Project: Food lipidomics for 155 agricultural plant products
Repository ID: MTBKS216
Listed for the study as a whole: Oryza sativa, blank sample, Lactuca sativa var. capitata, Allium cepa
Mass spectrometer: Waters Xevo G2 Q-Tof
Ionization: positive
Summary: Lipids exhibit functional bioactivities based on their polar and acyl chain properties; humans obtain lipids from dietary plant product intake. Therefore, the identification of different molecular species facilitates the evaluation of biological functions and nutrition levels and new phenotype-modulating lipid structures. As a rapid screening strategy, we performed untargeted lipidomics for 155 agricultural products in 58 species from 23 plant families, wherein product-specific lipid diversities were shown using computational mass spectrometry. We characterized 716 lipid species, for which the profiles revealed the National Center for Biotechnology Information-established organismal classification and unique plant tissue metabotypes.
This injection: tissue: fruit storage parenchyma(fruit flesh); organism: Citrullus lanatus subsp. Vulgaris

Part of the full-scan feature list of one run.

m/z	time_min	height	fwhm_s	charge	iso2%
992.882	8.93	1.0e3	6	-	-
890.819	8.93	7.2e2	3	-	-
932.840	8.93	6.5e2	5	-	-
1218.404	8.93	4.3e2	6	-	-
933.886	8.93	4.2e2	5	-	-
392.284	8.94	6.7e2	11	-	-
953.839	8.94	6.3e2	7	-	-
114.091	8.94	6.1e2	13	-	-
808.724	8.94	3.9e2	4	-	-
790.767	8.94	3.5e2	5	-	-
992.829	8.94	3.4e2	4	-	-
158.153	8.94	3.0e2	6	-	-
1018.887	8.96	1.0e3	4	-	-
953.816	8.96	6.5e2	6	1	-
880.820	8.96	4.9e2	7	-	-
1033.930	8.96	4.6e2	9	-	-
916.828	8.97	9.4e2	6	-	-
923.732	8.97	6.1e2	5	-	-
1032.906	8.97	5.5e2	8	1	-
958.821	8.97	4.2e2	6	-	-
990.874	8.99	5.2e2	3	-	-
142.121	8.99	4.9e2	5	-	-
151.128	8.99	3.6e2	6	-	-
1368.227	8.99	3.1e2	5	-	-
279.159	9.00	6.6e2	5	-	-
171.133	9.00	3.4e2	5	-	-
864.771	9.01	6.6e2	3	-	-
171.149	9.01	5.7e2	8	-	-
838.765	9.01	5.0e2	5	-	-
880.808	9.01	3.5e2	7	-	-
301.210	9.01	3.1e2	6	-	-
398.391	9.01	2.9e2	4	-	-
1019.911	9.02	8.4e2	8	-	-
932.864	9.02	6.5e2	9	-	-
850.765	9.03	3.3e2	6	-	-
537.460	9.03	6.8e2	3	-	-
697.585	9.03	4.7e2	5	-	-
796.739	9.03	3.1e2	5	-	-
156.138	9.04	5.8e2	4	-	-
149.934	9.04	5.4e2	5	-	-
